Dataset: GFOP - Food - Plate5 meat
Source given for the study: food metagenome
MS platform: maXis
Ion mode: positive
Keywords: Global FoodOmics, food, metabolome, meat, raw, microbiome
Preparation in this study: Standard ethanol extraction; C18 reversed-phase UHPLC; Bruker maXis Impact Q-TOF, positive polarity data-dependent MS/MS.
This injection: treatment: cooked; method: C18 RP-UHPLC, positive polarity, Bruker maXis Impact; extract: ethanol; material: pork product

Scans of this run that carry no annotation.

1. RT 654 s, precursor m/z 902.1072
above 50% of base peak: [902.106]
5-20%: [227.207 255.238 283.271 311.303]
below 5%: [133.089 228.210 256.241 312.306 899.617]

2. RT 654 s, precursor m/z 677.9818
above 50% of base peak: [227.207 283.271]
20-50%: [255.239]
5-20%: [228.211 256.242 284.275 674.453]
below 5%: [133.089 676.116 676.465]

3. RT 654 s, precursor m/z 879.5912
above 50% of base peak: [879.590]
5-20%: [227.207 255.240 283.272 305.990 311.304]
below 5%: [133.091 228.211 256.242 312.308]

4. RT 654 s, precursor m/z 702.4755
above 50% of base peak: [702.475]
20-50%: [227.205 255.239]
5-20%: [184.078 199.175 283.272 309.288 311.305 699.483 700.485]

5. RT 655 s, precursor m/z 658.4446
above 50% of base peak: [658.444]
5-20%: [227.207 255.239 283.272]
below 5%: [228.212 256.243 284.274]

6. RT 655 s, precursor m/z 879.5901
above 50% of base peak: [879.588]
5-20%: [227.206 255.239 283.271 311.303]
below 5%: [133.089 228.211 284.274 305.990 312.306]

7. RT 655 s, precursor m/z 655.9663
above 50% of base peak: [227.207 283.271]
20-50%: [255.238 284.276]
5-20%: [228.210]
below 5%: [109.104 256.241 285.275 653.099 653.435]

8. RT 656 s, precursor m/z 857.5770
above 50% of base peak: [857.574]
5-20%: [227.206 255.238 283.271 311.302]
below 5%: [133.089 228.209 256.243 284.273 312.304]

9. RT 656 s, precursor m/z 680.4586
above 50% of base peak: [680.458]
20-50%: [227.208 283.270]
5-20%: [199.171 255.237 311.303 677.461]
below 5%: [677.105 677.435 678.779]

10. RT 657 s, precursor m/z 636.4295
above 50% of base peak: [636.429]
5-20%: [227.207 283.270]
below 5%: [228.210 255.238 256.243 284.275]

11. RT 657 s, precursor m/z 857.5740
above 50% of base peak: [857.573]
5-20%: [227.206 255.237 283.270 311.302]
below 5%: [133.089 228.210 284.273 312.304 855.597]

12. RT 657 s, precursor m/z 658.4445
above 50% of base peak: [658.445]
5-20%: [199.174 227.205 255.239 283.270 311.303]
below 5%: [228.210 284.277 312.306]

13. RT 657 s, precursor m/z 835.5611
above 50% of base peak: [835.560]
5-20%: [227.205 255.238 283.272 311.303]
below 5%: [133.090 184.079 228.210 312.306 833.566]

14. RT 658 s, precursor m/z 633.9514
above 50% of base peak: [227.206 283.270]
20-50%: [228.209 255.240 284.273]
5-20%: [256.247 311.293 632.420]
below 5%: [183.182 283.228]

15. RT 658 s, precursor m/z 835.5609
above 50% of base peak: [835.560]
5-20%: [227.206 255.239 283.269 311.303]
below 5%: [133.090 184.077 228.212 284.274 312.306]

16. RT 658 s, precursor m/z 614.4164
above 50% of base peak: [614.416]
below 5%: [227.205 228.210 255.237 283.271 284.275]

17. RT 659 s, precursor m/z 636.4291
above 50% of base peak: [636.429]
5-20%: [255.238 283.271]
below 5%: [199.173 227.205 311.305 633.449 634.466]

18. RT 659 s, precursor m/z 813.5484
above 50% of base peak: [813.546]
5-20%: [184.077 227.206 255.239 283.270 311.302]
below 5%: [133.089 228.208 312.306 811.530]

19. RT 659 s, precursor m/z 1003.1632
above 50% of base peak: [1003.164]
20-50%: [227.206]
5-20%: [171.144 199.174 255.238 835.556 836.062 1000.684]
below 5%: [836.559 1001.186]

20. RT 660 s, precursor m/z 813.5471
above 50% of base peak: [813.546]
5-20%: [184.078 227.206 283.271 311.302]
below 5%: [109.104 133.088 228.209 255.240 312.306]

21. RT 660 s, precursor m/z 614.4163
above 50% of base peak: [614.415]
5-20%: [227.207]
below 5%: [199.174 228.204 255.240 283.264 284.268]

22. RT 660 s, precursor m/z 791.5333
above 50% of base peak: [791.533]
20-50%: [184.078]
5-20%: [227.208 255.239 283.273 311.303]
below 5%: [133.089 185.082 228.210 312.305]

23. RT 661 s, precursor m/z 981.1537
above 50% of base peak: [981.152]
20-50%: [227.206]
5-20%: [171.142 199.174 255.239 813.544 978.676]
below 5%: [228.210 901.606 902.099]

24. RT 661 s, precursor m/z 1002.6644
above 50% of base peak: [1002.664]
20-50%: [227.206]
5-20%: [171.142 199.174 255.238 309.287 835.562 836.062 915.104 1000.686]

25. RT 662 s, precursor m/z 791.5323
above 50% of base peak: [791.532]
20-50%: [184.077]
5-20%: [227.206 311.302]
below 5%: [185.079 228.210 255.237 283.270 284.273 312.305]

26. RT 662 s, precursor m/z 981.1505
above 50% of base peak: [981.152]
20-50%: [227.206]
5-20%: [171.143 199.174 228.210 255.238 309.285 978.673]
below 5%: [307.271 813.549]

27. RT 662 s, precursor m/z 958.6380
above 50% of base peak: [958.636]
20-50%: [227.206]
5-20%: [171.142 199.175 228.210 255.237]
below 5%: [791.532 792.034 956.160 956.664]

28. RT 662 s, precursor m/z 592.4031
above 50% of base peak: [592.403]
5-20%: [227.207]

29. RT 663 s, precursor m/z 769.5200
above 50% of base peak: [184.078 769.519]
5-20%: [227.206 311.302 627.551]
below 5%: [185.081 255.237 283.269 341.315 628.557]

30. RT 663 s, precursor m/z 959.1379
above 50% of base peak: [959.138]
20-50%: [227.206]
5-20%: [171.142 199.174 255.238]
below 5%: [228.209 309.287 792.035 956.152 956.653]

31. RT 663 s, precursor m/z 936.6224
above 50% of base peak: [936.623]
20-50%: [227.206]
5-20%: [171.143 199.174 255.238]
below 5%: [228.209 309.285 857.573 934.147 934.641]

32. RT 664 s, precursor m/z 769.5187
above 50% of base peak: [184.078 769.519]
5-20%: [227.205 255.237 311.301 627.552]
below 5%: [185.080 283.270 628.555 767.496]

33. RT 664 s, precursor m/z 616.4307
above 50% of base peak: [614.418 614.917 616.432]
5-20%: [227.204 283.269 393.980 478.002 540.020 558.022]
below 5%: [455.994]

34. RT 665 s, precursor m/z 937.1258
above 50% of base peak: [937.125]
20-50%: [227.207]
5-20%: [171.143 199.173 255.238]
below 5%: [228.210 307.270 309.285 934.643 935.136]

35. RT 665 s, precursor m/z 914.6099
above 50% of base peak: [914.608]
20-50%: [227.207]
5-20%: [199.174 255.239]
below 5%: [171.141 228.210 309.286 835.558 912.134 912.633]

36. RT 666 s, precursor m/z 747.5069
above 50% of base peak: [184.078 747.505]
5-20%: [185.083 227.206 311.299]
below 5%: [255.239 312.305 389.315 744.617 745.618]

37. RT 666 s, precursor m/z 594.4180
above 50% of base peak: [594.419]
20-50%: [592.400]
5-20%: [283.274 591.085 592.904]

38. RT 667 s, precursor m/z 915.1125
above 50% of base peak: [915.112]
20-50%: [227.206]
5-20%: [171.143 199.175 255.238]
below 5%: [228.210 256.240 309.286 912.129 912.629]

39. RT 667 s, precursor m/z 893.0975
above 50% of base peak: [893.098]
5-20%: [199.174 227.206 255.238]
below 5%: [171.142 228.210 309.287 890.118 890.610 891.585]

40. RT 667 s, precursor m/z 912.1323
above 50% of base peak: [227.206]
20-50%: [171.143 199.174 255.239]
5-20%: [228.211 256.242 309.288 826.560 827.057 912.130]

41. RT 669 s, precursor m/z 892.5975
above 50% of base peak: [892.597]
5-20%: [171.142 199.174 227.206 255.238]
below 5%: [172.147 228.209 307.275 309.287 890.620]

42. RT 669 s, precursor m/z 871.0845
above 50% of base peak: [871.084]
20-50%: [227.207]
5-20%: [199.173 255.239]
below 5%: [133.091 171.143 228.210 309.284 868.101 868.603]

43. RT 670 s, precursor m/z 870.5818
above 50% of base peak: [870.583]
5-20%: [199.173 227.207 255.239]
below 5%: [171.144 228.210 256.239 309.290 868.102 868.606]

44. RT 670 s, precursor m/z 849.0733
above 50% of base peak: [849.071]
20-50%: [227.206]
5-20%: [199.174 255.239 782.586]
below 5%: [171.142 228.211 309.286 723.521 847.562]

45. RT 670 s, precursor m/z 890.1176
above 50% of base peak: [227.207 255.239]
20-50%: [171.143 199.175]
5-20%: [133.088 228.211 256.242 309.287 804.543 805.047]

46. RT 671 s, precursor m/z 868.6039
above 50% of base peak: [227.207]
20-50%: [171.142 199.175 255.237]
5-20%: [172.147 183.179 228.210 307.272 309.289 868.605]

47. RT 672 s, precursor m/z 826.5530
above 50% of base peak: [826.557]
20-50%: [227.207]
5-20%: [199.174]
below 5%: [171.142 200.179 228.212 255.238 307.274 309.288 773.507]

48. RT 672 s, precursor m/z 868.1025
above 50% of base peak: [227.207 255.239]
20-50%: [171.144 199.174]
5-20%: [133.091 228.209 256.243 309.288 782.532 868.109]

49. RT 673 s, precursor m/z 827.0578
above 50% of base peak: [827.058]
5-20%: [199.175 227.206 255.240]
below 5%: [171.142 228.209 309.288 773.508 773.843 774.174]

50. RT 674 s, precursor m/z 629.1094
above 50% of base peak: [629.111]
20-50%: [625.953]
5-20%: [447.306 505.355 625.452 626.463]
below 5%: [438.300 626.957]

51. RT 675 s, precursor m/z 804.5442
above 50% of base peak: [804.542]
5-20%: [171.143 184.078 199.175 227.206]
below 5%: [146.986 228.209 255.239 309.287 802.856]

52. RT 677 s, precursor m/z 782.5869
above 50% of base peak: [146.986 184.079 599.517 723.513 782.588]
20-50%: [577.536 724.515 780.578]
5-20%: [597.499 600.525]

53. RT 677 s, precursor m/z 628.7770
above 50% of base peak: [628.773]
20-50%: [625.451 625.957]
5-20%: [447.311 626.454 626.952]

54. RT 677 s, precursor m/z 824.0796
above 50% of base peak: [227.207 255.240]
20-50%: [171.142 199.175 738.500 739.006 742.539 767.498 767.837 773.507]

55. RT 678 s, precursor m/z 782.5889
above 50% of base peak: [146.986 184.078 599.517 723.512 782.586]
20-50%: [577.536 600.521 724.518 780.571]
5-20%: [721.496]

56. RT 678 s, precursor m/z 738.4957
above 50% of base peak: [738.498]
5-20%: [184.078 227.206 283.270 311.302]
below 5%: [255.240 309.284 735.480 735.821 736.486]

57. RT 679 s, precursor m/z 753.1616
above 50% of base peak: [184.078 753.163]
20-50%: [309.286 363.301]
5-20%: [227.204 364.304 389.316 750.503 750.828 751.507]

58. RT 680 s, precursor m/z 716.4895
above 50% of base peak: [716.487]
5-20%: [227.207 255.238 283.270 311.305 714.806]
below 5%: [228.211 309.289 339.298 713.155]

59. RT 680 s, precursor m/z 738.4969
above 50% of base peak: [738.493]
5-20%: [184.077 227.208 309.290 310.290 311.296 735.820 736.480]
below 5%: [109.104 735.486]

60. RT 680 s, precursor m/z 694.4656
above 50% of base peak: [694.473]
5-20%: [255.239 283.271 309.288 311.306 691.455 691.784]
below 5%: [227.205 692.122 692.476]
